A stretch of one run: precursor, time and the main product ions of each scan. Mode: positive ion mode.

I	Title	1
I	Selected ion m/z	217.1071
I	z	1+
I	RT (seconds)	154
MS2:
94.9930 ... 100.00
140.9211 ... 32.52
76.9800 ... 17.05
105.0400 ... 15.75

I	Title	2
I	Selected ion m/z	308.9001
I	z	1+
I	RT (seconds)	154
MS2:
58.9310 ... 100.00
123.0330 ... 35.11
56.8971 ... 10.82
117.0700 ... 9.97
169.0690 ... 5.06
207.1501 ... 4.64
184.9470 ... 4.00
91.0441 ... 3.90
86.9541 ... 3.69
291.3251 ... 3.56
108.8690 ... 3.53
272.9290 ... 3.46
81.0510 ... 3.46
149.1201 ... 3.36
220.8441 ... 3.19
213.1700 ... 3.03
164.9940 ... 2.75
137.0820 ... 2.29
227.0661 ... 2.28
191.1311 ... 2.12
147.1491 ... 2.05

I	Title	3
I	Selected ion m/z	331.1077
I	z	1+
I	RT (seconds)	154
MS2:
98.9940 ... 100.00
108.0110 ... 58.84
91.1250 ... 11.88
270.9950 ... 7.68
81.0340 ... 7.03
229.0980 ... 6.69
72.9580 ... 6.40
54.9050 ... 5.35
149.0071 ... 4.98
215.1021 ... 4.38
176.8630 ... 4.23
108.9831 ... 3.99
226.8610 ... 3.99
238.1090 ... 3.97
56.9110 ... 3.93
209.1120 ... 3.73
245.1221 ... 3.64
237.7560 ... 3.57
313.0800 ... 3.54
257.3011 ... 3.32
100.9050 ... 3.25
171.1451 ... 3.18

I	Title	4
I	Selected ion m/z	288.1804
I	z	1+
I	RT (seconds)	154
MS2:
99.1020 ... 100.00
119.1150 ... 87.27
56.9671 ... 81.80
270.0421 ... 72.79
173.1190 ... 70.29
111.0501 ... 62.03
107.0791 ... 58.87
162.9381 ... 52.01
255.9451 ... 46.69
100.1260 ... 46.40
271.1310 ... 43.81
227.1041 ... 39.13
95.0250 ... 38.14
72.1010 ... 38.02
116.0420 ... 35.29
122.9690 ... 33.87
212.0090 ... 32.73
260.2411 ... 31.10
242.2921 ... 29.52
109.1500 ... 27.25
192.1540 ... 26.15
164.1921 ... 25.10

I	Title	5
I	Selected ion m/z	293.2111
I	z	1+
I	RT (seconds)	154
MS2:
101.0910 ... 100.00
58.9640 ... 16.41
123.0330 ... 11.14
71.0111 ... 9.16
274.8970 ... 7.67
145.0060 ... 7.17
149.1140 ... 7.15
247.0611 ... 6.34
202.1021 ... 6.30
95.1160 ... 6.29
162.9160 ... 6.28
80.9980 ... 6.27
229.0010 ... 6.14
137.0150 ... 6.06
109.0550 ... 6.04
121.0091 ... 5.66
203.0930 ... 5.40
56.8990 ... 4.93
132.9710 ... 4.79
204.9740 ... 4.70
175.2261 ... 4.55
236.9331 ... 4.09

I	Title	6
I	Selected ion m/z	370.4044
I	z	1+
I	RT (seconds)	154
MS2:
300.0331 ... 100.00
167.0320 ... 94.87
148.9680 ... 62.99
149.9901 ... 57.23
168.0450 ... 56.05
299.0550 ... 36.77
281.9550 ... 19.90
328.0030 ... 10.99
72.9961 ... 10.52
284.2210 ... 8.89
281.0140 ... 7.84
91.0580 ... 7.69
225.9260 ... 6.84
224.9430 ... 5.41
121.1261 ... 4.19
84.9790 ... 4.11
111.0371 ... 4.05
57.0060 ... 3.81
327.1001 ... 3.81
226.9920 ... 3.49
265.8421 ... 3.47
99.0631 ... 3.35

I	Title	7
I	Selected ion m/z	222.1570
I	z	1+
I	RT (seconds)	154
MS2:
73.0311 ... 100.00
91.0100 ... 94.97
92.0460 ... 69.09
73.9490 ... 56.35
204.0291 ... 27.81
96.0930 ... 6.59
95.0531 ... 6.48
87.0510 ... 6.28
75.0241 ... 4.88
106.0620 ... 3.99
142.9520 ... 3.88
75.8950 ... 3.57
207.9521 ... 3.52
176.2061 ... 2.91
101.0121 ... 2.71
57.9590 ... 2.27
100.0491 ... 2.19
80.9230 ... 2.17
69.1021 ... 2.16

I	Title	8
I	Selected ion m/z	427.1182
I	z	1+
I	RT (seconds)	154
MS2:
203.1181 ... 100.00
139.1460 ... 29.17
185.1130 ... 24.16
70.9390 ... 14.70
121.0510 ... 12.40
57.0411 ... 8.75
80.9910 ... 3.26
97.0730 ... 2.42

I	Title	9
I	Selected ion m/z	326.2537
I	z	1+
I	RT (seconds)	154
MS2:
58.9590 ... 100.00
56.9550 ... 38.92
117.0070 ... 22.36
120.9890 ... 19.74
89.0891 ... 18.60
183.1530 ... 17.70
71.0890 ... 13.38
88.0321 ... 12.90
44.9071 ... 11.60
148.9981 ... 10.54
165.1390 ... 10.06
85.0250 ... 9.65
291.0390 ... 8.86
162.9921 ... 8.71
290.1180 ... 8.70
297.9970 ... 7.93
80.9920 ... 7.40
94.9030 ... 7.40
231.0970 ... 6.53
190.0980 ... 5.58
207.0851 ... 5.57
175.0860 ... 5.20

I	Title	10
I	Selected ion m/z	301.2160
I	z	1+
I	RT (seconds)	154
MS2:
282.9980 ... 100.00
255.1430 ... 83.77
242.1690 ... 76.99
284.9510 ... 72.90
112.9661 ... 45.80
259.8430 ... 43.01
125.9931 ... 41.60
211.0191 ... 39.34
241.7950 ... 38.07
148.8950 ... 34.76
272.9940 ... 33.96
69.0810 ... 33.26
159.0120 ... 33.08
173.1560 ... 32.78
84.1051 ... 32.41
56.9940 ... 31.44
135.1140 ... 27.72
81.0021 ... 27.31
162.8361 ... 25.99
241.1010 ... 25.94
227.2261 ... 24.22
147.0611 ... 22.64

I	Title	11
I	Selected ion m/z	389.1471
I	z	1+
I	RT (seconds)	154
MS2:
129.0051 ... 100.00
225.1400 ... 86.69
227.0750 ... 83.08
228.9081 ... 76.58
111.0831 ... 74.96
299.0310 ... 63.96
223.0751 ... 59.12
237.0120 ... 50.31
130.0821 ... 46.27
241.0701 ... 40.15
302.9801 ... 32.77
167.0400 ... 31.96
260.1350 ... 31.67
284.9030 ... 30.63
149.1111 ... 30.33
70.9750 ... 29.81
375.9810 ... 28.87
101.0010 ... 25.65
329.1891 ... 24.69
184.9601 ... 24.46
147.1830 ... 24.19
202.0030 ... 22.29

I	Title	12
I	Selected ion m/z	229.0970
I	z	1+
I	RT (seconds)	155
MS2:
100.0981 ... 100.00
107.9790 ... 83.29
69.0000 ... 20.84
54.9851 ... 13.31
114.1131 ... 11.19
115.1170 ... 9.84
151.0370 ... 8.32
109.0981 ... 7.94
83.0791 ... 6.89
88.1150 ... 6.86
95.0780 ... 5.43
73.0571 ... 5.24
201.0200 ... 5.24
97.0661 ... 4.78
100.9631 ... 4.26
158.9811 ... 4.00
142.0550 ... 3.92
56.9951 ... 3.72
104.9950 ... 3.48
66.9920 ... 3.17
122.9030 ... 3.15
71.0020 ... 3.00

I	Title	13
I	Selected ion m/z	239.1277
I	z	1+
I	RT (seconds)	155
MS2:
221.0211 ... 100.00
91.1000 ... 60.74
72.9960 ... 35.05
89.0360 ... 23.39
105.0350 ... 21.56
57.0330 ... 16.16
123.0640 ... 13.66
95.0230 ... 10.87
162.9720 ... 9.82
109.1481 ... 9.80
97.0780 ... 9.66
121.1620 ... 7.56
81.0630 ... 7.14
210.8061 ... 6.08
161.0230 ... 6.04
136.9710 ... 5.87
169.0010 ... 5.77
85.0431 ... 5.54
111.0741 ... 5.40
83.0840 ... 5.02
193.1150 ... 4.95
119.0211 ... 4.80

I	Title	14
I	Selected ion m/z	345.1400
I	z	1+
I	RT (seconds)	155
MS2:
222.0490 ... 100.00
204.2111 ... 29.85
203.8590 ... 28.55
90.9701 ... 13.82
173.0241 ... 11.97
327.1410 ... 11.69
289.0870 ... 11.31
215.2221 ... 10.21
326.8351 ... 9.79
152.9601 ... 9.40
163.1110 ... 9.40
196.8230 ... 9.36
271.0540 ... 8.89
310.1600 ... 7.85
302.0950 ... 7.66
98.9410 ... 7.57
257.9520 ... 7.43
275.3300 ... 7.23
269.1360 ... 7.16
327.9670 ... 7.12
177.1310 ... 7.02
91.9350 ... 6.53

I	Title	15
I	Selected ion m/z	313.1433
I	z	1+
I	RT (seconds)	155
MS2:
226.1680 ... 100.00
54.8990 ... 92.24
91.0820 ... 85.45
80.9741 ... 71.58
139.0080 ... 70.41
149.0330 ... 69.09
203.0470 ... 62.70
92.0840 ... 62.30
57.0310 ... 46.83
225.0640 ... 44.19
227.0770 ... 37.92
150.0450 ... 33.13
71.0280 ... 28.20
97.0981 ... 22.95
82.0240 ... 20.59
55.9600 ... 20.04
185.0351 ... 20.03
69.0270 ... 19.98
93.0691 ... 19.76
151.1600 ... 18.80
111.1231 ... 17.26
105.0230 ... 12.11

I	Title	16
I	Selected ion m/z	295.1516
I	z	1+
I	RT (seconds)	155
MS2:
225.0661 ... 100.00
91.1040 ... 23.85
73.0640 ... 22.41
226.9960 ... 16.60
57.0430 ... 3.47
229.0120 ... 2.20

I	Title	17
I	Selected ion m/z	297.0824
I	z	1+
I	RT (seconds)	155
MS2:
228.0410 ... 100.00
227.2040 ... 43.41
90.9720 ... 24.49
54.9611 ... 22.61
225.9760 ... 22.29
226.8460 ... 18.43
99.0580 ... 18.03
283.9780 ... 13.83
73.0940 ... 13.64
81.9160 ... 12.89
282.1670 ... 12.39
182.0090 ... 11.16
57.0770 ... 10.05
229.0381 ... 9.30
92.0600 ... 8.76
229.9931 ... 8.36
73.9330 ... 7.61
81.0131 ... 7.23
262.2260 ... 5.46
193.1460 ... 5.28
93.0611 ... 5.24
74.8730 ... 4.71

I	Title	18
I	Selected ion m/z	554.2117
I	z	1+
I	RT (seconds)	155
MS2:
241.0660 ... 100.00
223.0591 ... 82.13
220.9630 ... 42.65
225.0250 ... 40.19
300.9550 ... 40.16
296.9841 ... 35.23
303.0140 ... 34.94
239.0480 ... 33.91
242.0791 ... 33.03
354.7751 ... 30.49
356.8970 ... 28.20
299.1170 ... 27.81
166.8700 ... 27.78
355.0870 ... 27.61
229.1500 ... 26.05
240.1790 ... 23.72
358.0750 ... 22.01
479.3501 ... 21.66
243.0280 ... 20.18
228.0020 ... 19.49
86.0530 ... 19.13
74.0240 ... 17.69

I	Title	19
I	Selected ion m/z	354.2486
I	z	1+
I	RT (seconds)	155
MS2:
87.0911 ... 100.00
58.9970 ... 72.90
56.8920 ... 28.74
100.9920 ... 23.68
98.9281 ... 23.12
130.9890 ... 18.73
88.1041 ... 17.43
109.0290 ... 14.37
294.2511 ... 13.68
159.0430 ... 12.78
120.9511 ... 12.43
309.0630 ... 11.10
313.1610 ... 10.26
125.8620 ... 9.90
70.9730 ... 9.84
112.0911 ... 8.73
317.7860 ... 8.38
259.2410 ... 7.62
323.9150 ... 7.54
241.0450 ... 7.32
334.3400 ... 6.93
231.1601 ... 6.57

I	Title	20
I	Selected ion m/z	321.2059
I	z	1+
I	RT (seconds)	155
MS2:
98.9811 ... 100.00
275.0900 ... 24.25
303.2120 ... 21.15
121.0601 ... 20.85
149.0451 ... 20.64
174.9230 ... 18.67
233.1011 ... 13.02
203.0990 ... 11.21
237.2190 ... 10.82
171.1290 ... 8.45
260.9270 ... 8.32
101.0511 ... 8.03
293.1660 ... 8.00
147.0170 ... 7.90
145.1151 ... 7.65
162.9041 ... 7.60
304.1610 ... 7.59
120.0160 ... 7.36
58.8931 ... 7.22
94.8990 ... 7.05
135.1190 ... 6.97
292.8490 ... 6.55

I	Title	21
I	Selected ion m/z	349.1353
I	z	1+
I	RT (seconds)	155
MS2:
147.0970 ... 100.00
349.1320 ... 91.46
228.9410 ... 37.48
149.0270 ... 36.45
56.9921 ... 26.78
99.0421 ... 11.26
306.8841 ... 9.70
83.0641 ... 9.50
331.0810 ... 6.98
246.8670 ... 6.86
273.2510 ... 6.73
182.2110 ... 6.36
295.2081 ... 6.34
175.1220 ... 6.22
193.1030 ... 6.10
201.0750 ... 5.79
263.1691 ... 5.51
136.8460 ... 5.29
119.0101 ... 5.05
147.8300 ... 4.86
260.8430 ... 4.86
70.9720 ... 4.85

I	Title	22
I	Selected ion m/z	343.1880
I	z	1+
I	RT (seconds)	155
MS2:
162.9890 ... 100.00
73.0500 ... 45.51
104.9850 ... 44.31
91.0250 ... 25.51
327.0231 ... 18.52
56.9900 ... 17.35
101.0431 ... 14.33
243.1090 ... 13.33
220.2290 ... 13.21
202.0050 ... 11.82
121.1061 ... 10.13
124.9280 ... 9.90
74.8811 ... 9.51
219.8950 ... 9.00
226.2030 ... 8.75
115.0410 ... 8.70
55.0670 ... 8.13
324.8750 ... 7.98
94.9930 ... 7.28
239.1230 ... 6.57
184.9131 ... 6.50
297.1750 ... 6.27

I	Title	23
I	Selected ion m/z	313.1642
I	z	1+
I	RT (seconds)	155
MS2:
91.0400 ... 100.00
225.1250 ... 74.02
92.0691 ... 54.05
149.0880 ... 41.50
150.0250 ... 31.52
81.0731 ... 28.81
99.0560 ... 8.89
226.0450 ... 6.16
56.9610 ... 4.95
153.0721 ... 3.80
79.0281 ... 3.71
100.0100 ... 2.04

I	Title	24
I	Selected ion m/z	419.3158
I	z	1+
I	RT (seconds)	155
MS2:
171.1090 ... 100.00
172.0900 ... 72.61
150.0731 ... 31.88
56.9730 ... 28.74
71.0480 ... 24.50
329.2680 ... 17.15
403.1871 ... 16.27
148.9171 ... 11.68
385.2171 ... 10.69
357.7291 ... 10.22
268.1620 ... 9.25
396.8250 ... 8.12
294.8910 ... 7.98
272.9970 ... 7.87
101.9900 ... 7.50
82.9160 ... 7.40
85.0241 ... 7.40
386.3500 ... 7.13
227.9250 ... 6.50
113.9760 ... 6.42
181.1420 ... 6.14
72.0640 ... 6.06

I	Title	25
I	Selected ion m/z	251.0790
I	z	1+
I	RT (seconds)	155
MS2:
58.9771 ... 100.00
99.0051 ... 19.70
148.9920 ... 18.86
95.0910 ... 9.50
56.9590 ... 8.63
233.0820 ... 8.23
153.0040 ... 8.06
120.0431 ... 5.38
191.1510 ... 4.70
223.1160 ... 4.22
163.1421 ... 3.47
81.0151 ... 3.21
109.0900 ... 3.14
122.9301 ... 2.93
97.0810 ... 2.90
135.0320 ... 2.80
133.1690 ... 2.74
121.1270 ... 2.58
209.2550 ... 2.53
137.1201 ... 2.49
105.0750 ... 2.39
93.1120 ... 2.33

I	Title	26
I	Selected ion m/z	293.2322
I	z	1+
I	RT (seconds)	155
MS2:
101.0770 ... 100.00
58.9101 ... 12.52
237.0781 ... 9.71
275.0770 ... 9.11
149.0140 ... 8.86
135.0971 ... 8.18
56.9270 ... 7.90
111.1111 ... 7.48
247.0431 ... 7.15
97.1081 ... 6.74
122.9540 ... 6.25
209.1720 ... 5.99
87.0590 ... 5.60
95.0880 ... 5.26
93.0260 ... 4.59
265.1740 ... 4.51
219.1381 ... 4.09
157.0911 ... 3.81
68.9260 ... 3.73
145.0421 ... 3.71
163.1211 ... 3.63
133.0331 ... 3.49

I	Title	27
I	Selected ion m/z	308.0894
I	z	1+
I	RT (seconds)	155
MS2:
308.0880 ... 100.00
101.0170 ... 60.89
56.9191 ... 17.04
120.9321 ... 16.83
58.9061 ... 13.46
129.1140 ... 12.52
213.8330 ... 12.08
249.1670 ... 11.54
291.2120 ... 11.24
115.1270 ... 11.19
73.0620 ... 7.96
262.2291 ... 7.36
290.8510 ... 6.85
133.0541 ... 6.34
266.0470 ... 6.29
107.1270 ... 6.26
109.1221 ... 6.11
85.0301 ... 6.02
83.0950 ... 5.96
122.1600 ... 5.38
212.9970 ... 5.35
138.0671 ... 4.97

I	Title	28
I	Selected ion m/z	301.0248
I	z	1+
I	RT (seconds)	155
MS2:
241.9500 ... 100.00
215.9880 ... 58.43
282.8971 ... 44.12
284.9150 ... 41.34
214.9230 ... 35.25
255.1770 ... 33.60
109.0570 ... 31.45
283.3241 ... 31.36
210.8670 ... 31.05
113.0920 ... 29.78
56.9330 ... 28.71
99.0170 ... 28.42
251.1920 ... 25.65
265.2090 ... 23.73
219.0510 ... 23.25
244.9560 ... 23.23
173.0300 ... 22.70
135.1190 ... 20.60
260.2640 ... 19.58
121.0180 ... 19.27
213.0620 ... 18.67
68.9760 ... 18.53

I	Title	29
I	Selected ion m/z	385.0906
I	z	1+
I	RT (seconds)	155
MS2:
226.9650 ... 100.00
225.1160 ... 65.38
240.9920 ... 53.32
223.1300 ... 38.67
149.0620 ... 34.16
226.0331 ... 28.81
221.0480 ... 28.54
298.9601 ... 27.20
301.0581 ... 25.22
91.0470 ... 25.20
239.0961 ... 22.49
167.0300 ... 20.40
73.0360 ... 18.35
297.0800 ... 17.41
298.0650 ... 13.79
283.0420 ... 12.85
238.7710 ... 12.68
151.0040 ... 12.63
229.0040 ... 10.70
240.1361 ... 10.42
169.1251 ... 10.05
162.0360 ... 8.89

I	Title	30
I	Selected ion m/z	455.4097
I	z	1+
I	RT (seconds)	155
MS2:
230.9260 ... 100.00
148.9980 ... 49.36
167.0881 ... 48.77
240.9260 ... 40.25
412.8530 ... 37.89
110.9970 ... 36.56
431.9380 ... 35.78
129.9390 ... 34.17
182.0400 ... 33.27
231.2430 ... 32.92
411.1560 ... 31.98
369.4390 ... 29.36
200.1710 ... 28.08
242.2090 ... 25.44
112.1180 ... 24.56
373.1010 ... 24.18
268.8240 ... 23.61
412.0670 ... 23.37
414.2881 ... 23.01
267.2890 ... 22.99
437.1330 ... 22.24
251.1350 ... 21.98

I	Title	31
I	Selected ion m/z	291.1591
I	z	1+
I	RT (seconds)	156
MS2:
121.0371 ... 100.00
56.9580 ... 50.36
196.9861 ... 29.91
105.1050 ... 26.30
58.9660 ... 20.78
94.9971 ... 20.67
151.0840 ... 14.35
89.0790 ... 11.65
273.1970 ... 11.62
218.8011 ... 11.61
254.9391 ... 11.01
175.1960 ... 10.68
80.9180 ... 10.42
195.2020 ... 10.24
272.7550 ... 9.48
165.0501 ... 8.94
274.0171 ... 8.72
160.9041 ... 8.57
134.9481 ... 8.17
149.0861 ... 7.99
100.9721 ... 7.90
85.0031 ... 7.74

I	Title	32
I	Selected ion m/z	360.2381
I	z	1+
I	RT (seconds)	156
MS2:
99.0110 ... 100.00
163.1061 ... 92.09
142.1320 ... 49.24
101.0651 ... 36.06
100.0831 ... 32.76
115.1530 ... 26.98
341.8891 ... 13.17
87.9610 ... 12.06
306.9550 ... 11.30
270.9081 ... 10.85
56.9501 ... 10.64
91.0180 ... 9.58
73.0300 ... 9.50
83.0221 ... 8.50
96.9490 ... 7.75
238.8861 ... 7.61
272.9190 ... 7.32
105.1300 ... 7.11
218.8140 ... 6.90
279.2491 ... 6.16
270.2700 ... 6.15
244.9250 ... 6.08

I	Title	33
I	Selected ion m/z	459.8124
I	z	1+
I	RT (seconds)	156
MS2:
300.0630 ... 100.00
240.0070 ... 90.48
226.1031 ... 82.32
239.0161 ... 69.87
148.9980 ... 62.89
166.9311 ... 56.45
168.0480 ... 50.39
224.9530 ... 40.06
222.1000 ... 28.61
299.0810 ... 26.37
440.0160 ... 25.93
220.9190 ... 24.63
149.9551 ... 23.43
421.7650 ... 20.70
281.9190 ... 19.26
91.1130 ... 18.31
314.2490 ... 17.74
225.2600 ... 17.61
294.9600 ... 17.38
296.2530 ... 13.53
370.1511 ... 13.23
227.9371 ... 12.22

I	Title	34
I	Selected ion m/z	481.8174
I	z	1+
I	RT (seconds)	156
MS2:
407.8640 ... 100.00
426.1160 ... 54.40
444.0510 ... 34.50
415.4281 ... 29.94
406.2310 ... 29.49
443.7490 ... 27.13
424.9481 ... 25.39
389.7211 ... 25.30
336.7410 ... 24.23
396.9400 ... 19.84
463.9600 ... 18.78
319.7780 ... 18.28
365.7180 ... 16.05
430.9850 ... 15.76
407.4211 ... 15.02
435.5220 ... 14.98
396.2070 ... 14.43
300.9000 ... 12.75
429.1740 ... 12.66
158.9860 ... 12.46
65.0441 ... 11.44
335.1100 ... 11.40

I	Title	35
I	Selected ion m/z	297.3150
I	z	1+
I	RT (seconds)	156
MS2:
226.9830 ... 100.00
225.0921 ... 37.35
91.0630 ... 24.74
73.0721 ... 21.39
57.0411 ... 15.70
229.0240 ... 14.93
54.9090 ... 14.23
282.9430 ... 11.68
226.0420 ... 11.57
81.0731 ... 10.78
75.0681 ... 8.51
97.0900 ... 7.31
68.9890 ... 6.74
83.0880 ... 6.26
92.9750 ... 5.64
279.2140 ... 5.34
111.0880 ... 4.94
70.9870 ... 3.88
91.9180 ... 3.83
281.0570 ... 3.74
109.1040 ... 3.34
149.0590 ... 3.19

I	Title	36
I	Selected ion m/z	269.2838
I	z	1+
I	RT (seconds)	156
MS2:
98.9361 ... 100.00
54.9380 ... 26.98
83.0771 ... 5.69
56.9561 ... 5.68
81.0310 ... 5.44
69.0391 ... 4.71
85.1000 ... 3.83
111.0310 ... 2.59
97.1341 ... 2.43
71.0680 ... 2.37
148.8920 ... 2.35
95.0760 ... 2.33
79.0200 ... 2.13
123.0300 ... 2.03

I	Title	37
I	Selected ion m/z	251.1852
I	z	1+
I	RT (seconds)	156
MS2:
235.1410 ... 100.00
56.9580 ... 71.04
196.0910 ... 63.09
234.0571 ... 57.13
59.9691 ... 56.10
149.0730 ... 42.41
223.8861 ... 37.01
99.1310 ... 27.83
159.0370 ... 27.08
150.0581 ... 25.56
193.1150 ... 25.46
228.8970 ... 21.83
135.1240 ... 17.35
163.1000 ... 16.16
192.1550 ... 16.16
152.1600 ... 15.61
153.9310 ... 13.57
87.0970 ... 12.02
150.9340 ... 11.60
220.0500 ... 11.41
177.0060 ... 11.06
175.1350 ... 11.00

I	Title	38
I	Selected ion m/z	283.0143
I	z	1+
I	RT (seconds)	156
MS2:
142.0860 ... 100.00
88.0551 ... 34.52

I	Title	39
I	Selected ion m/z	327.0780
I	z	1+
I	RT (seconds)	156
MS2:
239.0130 ... 100.00
221.0100 ... 67.38
98.9210 ... 25.78
225.1680 ... 22.09
224.8110 ... 14.00
227.0230 ... 12.12
234.0121 ... 9.01
72.9890 ... 8.94
90.9800 ... 6.92
57.0010 ... 5.04
174.8980 ... 4.75
309.9150 ... 4.64
251.9091 ... 4.23
233.1741 ... 3.77
238.2691 ... 3.54
89.8731 ... 3.46
255.9211 ... 3.28
311.3510 ... 2.91
222.9450 ... 2.74
152.8810 ... 2.72
138.9831 ... 2.70
215.0080 ... 2.60

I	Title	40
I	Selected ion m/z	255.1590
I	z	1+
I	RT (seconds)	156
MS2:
56.9600 ... 100.00
69.0900 ... 79.63
83.0550 ... 46.51
135.1580 ... 45.30
85.0370 ... 40.95
109.1281 ... 38.43
123.1150 ... 38.36
114.0800 ... 34.75
142.0411 ... 33.58
209.0341 ... 32.13
237.0150 ... 30.54
71.0400 ... 28.63
97.0301 ... 28.09
121.0581 ... 28.09
94.9621 ... 27.92
137.0201 ... 27.26
54.8920 ... 26.43
210.8870 ... 25.47
111.1361 ... 25.09
144.9951 ... 24.05
125.0830 ... 23.86
197.0720 ... 23.29

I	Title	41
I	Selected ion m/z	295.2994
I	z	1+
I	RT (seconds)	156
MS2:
225.0560 ... 100.00
91.0581 ... 21.68
73.0861 ... 19.97
226.9391 ... 15.47
57.0160 ... 3.85

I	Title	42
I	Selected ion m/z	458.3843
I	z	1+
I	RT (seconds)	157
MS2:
199.1681 ... 100.00
181.0231 ... 92.20
162.1110 ... 88.62
211.1950 ... 55.64
203.1471 ... 52.86
414.0860 ... 52.08
440.4660 ... 49.73
101.1190 ... 49.20
239.1250 ... 48.18
389.9400 ... 42.04
153.0621 ... 38.38
102.0430 ... 37.49
367.0060 ... 35.94
268.1750 ... 35.78
313.2720 ... 35.03
294.0810 ... 32.68
157.0860 ... 31.00
412.2020 ... 30.14
387.2500 ... 29.82
87.9611 ... 29.24
380.3541 ... 29.24
274.0820 ... 29.21

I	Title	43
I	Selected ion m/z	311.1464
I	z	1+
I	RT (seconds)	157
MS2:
239.1051 ... 100.00
221.0681 ... 92.97
225.0040 ... 38.92
73.0350 ... 26.20
91.1080 ... 15.62
227.0320 ... 7.63
56.9420 ... 7.57
69.0070 ... 4.34
239.8340 ... 3.14
70.9720 ... 3.02
293.0311 ... 2.92
208.9210 ... 2.91
211.0471 ... 2.25
101.1001 ... 2.10
134.9880 ... 2.05
214.9760 ... 2.01

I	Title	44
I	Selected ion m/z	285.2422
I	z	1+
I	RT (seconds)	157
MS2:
99.0100 ... 100.00
142.0920 ... 87.60
144.0771 ... 83.88
143.1110 ... 79.97
268.9890 ... 66.55
88.0750 ... 63.65
54.9790 ... 62.13
159.9790 ... 57.40
56.9440 ... 42.91
88.9861 ... 38.05
270.9030 ... 32.36
215.9191 ... 31.11
84.9830 ... 26.21
267.1350 ... 23.79
141.0741 ... 22.85
95.0861 ... 22.46
243.8130 ... 21.82
163.0681 ... 20.18
249.1240 ... 19.19
70.9800 ... 18.92
147.1361 ... 18.63
123.0420 ... 17.96

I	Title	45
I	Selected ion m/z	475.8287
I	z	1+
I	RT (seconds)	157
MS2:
238.9810 ... 100.00
298.9740 ... 97.80
224.9881 ... 82.08
369.1260 ... 78.03
295.1471 ... 68.85
221.0930 ... 67.77
149.0291 ... 48.41
166.9760 ... 47.46
313.1260 ... 15.00
226.9880 ... 13.57
72.9800 ... 13.53
281.0740 ... 11.42
91.0101 ... 10.96
355.3771 ... 6.80
355.0060 ... 4.76
285.0031 ... 4.62
223.1090 ... 3.51
297.1431 ... 3.35
228.9480 ... 3.09
280.6980 ... 2.50
387.1380 ... 2.20

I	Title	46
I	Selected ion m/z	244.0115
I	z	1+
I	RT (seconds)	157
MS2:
83.0500 ... 100.00
54.9390 ... 56.93
73.0170 ... 19.82
159.9131 ... 19.82
216.0851 ... 13.85
84.9380 ... 8.85
226.0611 ... 6.77
198.1770 ... 5.69
161.9631 ... 5.38
123.0911 ... 4.05
111.9990 ... 4.04
234.0370 ... 3.75
102.9341 ... 3.48
131.9191 ... 3.40
129.9631 ... 3.23
180.0720 ... 3.10
56.9580 ... 2.69
111.1380 ... 2.58
57.9080 ... 2.49
109.0430 ... 2.41
157.9530 ... 2.32
191.0521 ... 2.25

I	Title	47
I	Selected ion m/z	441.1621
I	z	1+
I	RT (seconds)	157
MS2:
99.0841 ... 100.00
352.1390 ... 28.44
315.0000 ... 4.54
180.9301 ... 3.19
152.9621 ... 3.06

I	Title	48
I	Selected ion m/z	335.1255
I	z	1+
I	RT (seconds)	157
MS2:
149.0090 ... 100.00
56.9071 ... 83.30
220.1640 ... 71.88
149.9651 ... 68.55
154.9700 ... 58.74
203.1820 ... 46.39
99.0710 ... 43.02
212.8020 ... 42.60
255.0710 ... 40.45
318.0740 ... 39.87
319.1900 ... 37.35
318.6671 ... 35.67
306.2070 ... 35.25
120.1241 ... 34.30
80.9331 ... 32.69
278.0090 ... 32.32
292.1850 ... 30.44
216.0360 ... 29.37
199.1300 ... 28.78
215.1230 ... 26.59
117.1250 ... 26.39
178.9430 ... 26.00

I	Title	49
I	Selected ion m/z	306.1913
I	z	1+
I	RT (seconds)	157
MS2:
99.0731 ... 100.00
163.9870 ... 24.04
165.1111 ... 16.75
72.9741 ... 16.32
123.0791 ... 10.68
120.9031 ... 7.62
287.9700 ... 7.21
80.9450 ... 6.85
55.0300 ... 6.82
111.0931 ... 6.17
289.1770 ... 5.94
146.9911 ... 5.84
264.0880 ... 5.56
57.0030 ... 5.15
179.8171 ... 4.54
149.0691 ... 4.49
230.2840 ... 4.42
169.9941 ... 4.32
234.0750 ... 4.26
112.9490 ... 4.14
112.0131 ... 3.84
168.0350 ... 3.65

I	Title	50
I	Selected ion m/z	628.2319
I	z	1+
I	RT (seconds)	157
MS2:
241.0730 ... 100.00
220.9411 ... 98.63
223.1421 ... 95.26
226.8870 ... 76.86
225.0731 ... 64.01
240.0430 ... 63.43
297.1461 ... 50.54
592.0860 ... 33.30
239.1170 ... 33.15
228.9301 ... 31.40
226.1631 ... 31.35
295.1000 ... 31.25
373.1620 ... 30.62
238.8040 ... 29.49
521.1710 ... 29.25
610.9330 ... 28.91
149.0520 ... 27.15
72.8930 ... 26.73
371.1220 ... 24.90
150.9631 ... 24.85
222.1200 ... 24.68
299.8931 ... 24.48

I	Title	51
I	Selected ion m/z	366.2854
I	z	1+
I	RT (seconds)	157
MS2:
101.0470 ... 100.00
58.9470 ... 52.63
348.1451 ... 38.02
115.0141 ... 35.94
349.1991 ... 28.39
183.8410 ... 24.02
305.8040 ... 18.18
113.0761 ... 17.54
186.1290 ... 16.79
331.3580 ... 16.50
142.0740 ... 15.89
356.2550 ... 15.47
308.0491 ... 14.37
111.0060 ... 14.24
123.1010 ... 13.90
301.8640 ... 12.75
157.1770 ... 11.66
81.0510 ... 11.43
98.9970 ... 11.19
117.1450 ... 10.98
181.0690 ... 10.25
285.1710 ... 9.65

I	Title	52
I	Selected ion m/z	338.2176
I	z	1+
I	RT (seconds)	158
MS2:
101.0801 ... 100.00
256.3220 ... 41.42
111.0921 ... 31.74
56.9601 ... 22.94
96.9871 ... 19.52
171.1471 ... 18.83
303.3140 ... 17.89
320.1330 ... 16.83
58.9360 ... 13.48
142.0640 ... 12.41
191.1290 ... 10.25
275.1170 ... 9.60
82.9990 ... 8.92
243.1611 ... 8.60
129.0530 ... 8.07
197.0591 ... 7.95
99.9740 ... 7.86
130.0851 ... 7.69
285.2881 ... 7.65
215.0700 ... 7.51
231.1541 ... 7.50
150.1051 ... 7.26

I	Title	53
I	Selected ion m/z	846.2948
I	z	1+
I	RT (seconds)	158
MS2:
239.2441 ... 100.00
225.0621 ... 55.37
220.9781 ... 54.54
295.2001 ... 52.20
298.8671 ... 46.39
368.9190 ... 43.36
167.0400 ... 33.91
670.3041 ... 25.71
714.4800 ... 24.38
667.3771 ... 23.03
608.9090 ... 23.01
222.9510 ... 22.28
828.2460 ... 19.01
732.5040 ... 18.26
355.0661 ... 17.71
745.0590 ... 16.32
763.1280 ... 16.27
511.9621 ... 16.09
615.1940 ... 15.12
623.3730 ... 14.79
802.5960 ... 14.54
281.0990 ... 14.00

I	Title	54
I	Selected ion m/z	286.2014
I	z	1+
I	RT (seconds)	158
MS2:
219.0200 ... 100.00
163.0101 ... 89.34
270.0001 ... 60.28
71.0590 ... 59.18
56.9450 ... 57.45
144.8730 ... 45.26
245.0000 ... 39.45
111.1051 ... 39.36
88.0731 ... 37.52
98.9170 ... 35.15
123.0520 ... 32.04
160.9800 ... 31.73
85.1021 ... 31.66
144.0391 ... 31.13
142.9761 ... 29.78
262.9911 ... 29.76
97.1250 ... 27.92
217.1160 ... 27.45
230.1161 ... 27.41
81.0541 ... 26.42
125.1570 ... 26.29
152.9610 ... 23.67

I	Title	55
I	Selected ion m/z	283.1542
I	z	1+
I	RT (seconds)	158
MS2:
142.1290 ... 100.00
88.0090 ... 34.57
54.9021 ... 10.35

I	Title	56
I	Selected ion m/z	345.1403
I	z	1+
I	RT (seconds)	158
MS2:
107.9361 ... 100.00
128.9900 ... 30.40
224.2650 ... 28.49
329.0330 ... 25.22
192.8590 ... 25.15
223.9310 ... 23.07
270.8470 ... 22.57
83.0120 ... 22.19
87.8891 ... 19.57
231.2100 ... 19.09
141.0171 ... 18.97
167.0391 ... 16.42
258.9150 ... 14.77
291.1581 ... 14.76
137.0020 ... 14.54
104.9900 ... 13.73
300.8250 ... 13.71
175.1010 ... 12.61
270.2700 ... 12.57
229.0280 ... 11.76
176.8070 ... 11.63
196.1020 ... 11.56

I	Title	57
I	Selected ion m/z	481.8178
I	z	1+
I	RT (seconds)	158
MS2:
346.7030 ... 100.00
111.0751 ... 99.51
409.1100 ... 81.98
342.8781 ... 66.75
437.0981 ... 62.40
339.1800 ... 62.06
364.7681 ... 54.39
90.9610 ... 52.00
330.8300 ... 49.93
96.9700 ... 45.70
270.9970 ... 44.43
343.3621 ... 43.65
382.8760 ... 43.29
422.7131 ... 41.67
268.8040 ... 40.82
470.4350 ... 39.87
337.9770 ... 38.43
334.0300 ... 37.77
465.1320 ... 36.16
196.1760 ... 32.69
397.7470 ... 32.01
406.8910 ... 31.88

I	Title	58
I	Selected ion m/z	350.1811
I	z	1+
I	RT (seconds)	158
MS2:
146.9990 ... 100.00
148.1221 ... 71.80
98.9930 ... 61.57
56.9680 ... 55.54
135.0681 ... 40.45
138.1370 ... 40.21
314.1950 ... 36.89
171.0880 ... 36.55
247.7981 ... 33.16
71.0700 ... 31.76
134.0441 ... 30.42
324.2821 ... 28.61
255.3210 ... 27.10
163.9700 ... 25.87
227.2000 ... 23.08
337.1350 ... 22.16
229.8560 ... 21.41
252.2881 ... 21.13
246.9071 ... 20.93
322.0060 ... 19.35
285.2990 ... 17.22
199.1720 ... 16.97

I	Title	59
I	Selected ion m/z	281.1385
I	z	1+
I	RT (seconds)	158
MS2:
267.0140 ... 100.00
72.9950 ... 76.06
265.0700 ... 39.49
91.0000 ... 38.86
225.0011 ... 26.47
123.0900 ... 22.61
137.1211 ... 20.33
82.9660 ... 17.07
95.0650 ... 13.71
69.0920 ... 12.74
151.0571 ... 12.69
263.1470 ... 12.45
81.0910 ... 12.33
148.9461 ... 10.42
121.1301 ... 10.23
71.0571 ... 9.80
175.2270 ... 9.73
109.0241 ... 8.52
155.1191 ... 8.14
113.1291 ... 8.04
66.9630 ... 7.89
149.8411 ... 7.65

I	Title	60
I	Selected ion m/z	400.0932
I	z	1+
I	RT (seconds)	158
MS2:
57.0210 ... 100.00
259.0980 ... 77.66
199.0611 ... 68.20
214.9650 ... 61.94
71.0440 ... 51.06
200.0191 ... 48.35
111.0930 ... 47.12
88.0510 ... 45.82
129.0450 ... 42.36
258.7650 ... 38.51
101.0741 ... 35.13
213.0161 ... 32.68
147.1640 ... 26.14
84.0680 ... 24.43
214.0150 ... 21.67
382.3590 ... 21.43
300.1821 ... 19.66
143.1191 ... 19.63
98.9580 ... 18.13
59.0500 ... 17.02
112.0120 ... 15.42
328.1010 ... 14.45

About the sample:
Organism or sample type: Homo sapiens
MS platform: Orbitrap Eclipse
Material: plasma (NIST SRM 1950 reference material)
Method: MS/MS in quadrupole linear ion trap
Data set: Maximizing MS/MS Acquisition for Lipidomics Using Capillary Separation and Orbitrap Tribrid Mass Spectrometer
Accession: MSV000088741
